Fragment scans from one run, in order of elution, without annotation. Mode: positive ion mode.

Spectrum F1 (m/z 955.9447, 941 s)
# top
637.3043
# high
581.2423
# low
525.1790

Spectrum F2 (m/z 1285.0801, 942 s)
# top
637.3052
# high
1273.6002, 659.2881
# mid
1285.0946, 966.9454, 581.2424

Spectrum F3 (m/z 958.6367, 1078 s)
# top
621.3096
# high
509.1855
# mid
958.6429, 565.2484, 453.1216, 335.1767, 279.1142, 271.2052, 223.0516
# low
159.0789

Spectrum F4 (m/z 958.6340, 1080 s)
# top
621.3099
# high
509.1857, 279.1145
# mid
958.6439, 565.2476, 453.1227, 335.1772, 271.2052, 223.0515, 215.1427
# low
159.0800

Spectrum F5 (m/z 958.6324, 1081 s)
# top
621.3096
# high
509.1849
# mid
958.6428, 565.2486, 453.1227, 335.1778, 279.1141, 271.2055, 223.0515, 215.1428
# low
193.0409

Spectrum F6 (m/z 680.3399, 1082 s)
# top
621.3096
# high
509.1857, 279.1144, 223.0516
# mid
453.1234, 335.1774, 297.1247, 271.2064
# low
159.0803

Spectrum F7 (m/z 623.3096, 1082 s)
# top
223.0516
# high
565.2476, 279.1144
# mid
540.0058, 509.1846, 453.1246, 397.0598, 335.1774, 297.1245, 271.2063, 241.0624, 215.1427, 175.0152, 147.1169
# low
413.9761, 289.9428, 267.1156, 227.0457, 205.0415

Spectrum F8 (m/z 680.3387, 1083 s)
# top
621.3087
# high
509.1849, 279.1143, 223.0515
# mid
453.1231, 297.1248, 271.2054, 241.0625, 215.1424, 159.0809
# low
193.0402

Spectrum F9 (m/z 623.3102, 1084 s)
# top
223.0511
# high
565.2469, 279.1139
# mid
540.0053, 509.1840, 453.1222, 397.0599, 335.1770, 297.1251, 271.2053, 241.0619, 215.1430, 175.0147, 159.0803, 147.1165
# low
413.9744, 331.9539, 321.0278, 243.1748, 227.0468, 205.0404, 193.0415

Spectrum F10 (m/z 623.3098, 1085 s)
# top
223.0513
# high
565.2481, 279.1144
# mid
540.0068, 509.1854, 453.1228, 397.0608, 335.1769, 321.0298, 297.1250, 271.2060, 241.0625, 215.1423, 175.0153, 159.0801, 147.1161
# low
413.9771, 377.0910, 289.9433, 243.1740, 205.0408, 193.0408

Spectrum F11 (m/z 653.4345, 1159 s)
# top
119.0853
# mid
653.4403, 120.0886
# low
133.0647, 91.0540

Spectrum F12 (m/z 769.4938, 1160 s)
# top
119.0855
# mid
769.5029, 133.0641
# low
91.0542

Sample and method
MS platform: impact II
Run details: run type: standard; material: pyrazine N-oxide standard
Dataset: Burkholderia trimethoprim SCFM2vsLB
Repository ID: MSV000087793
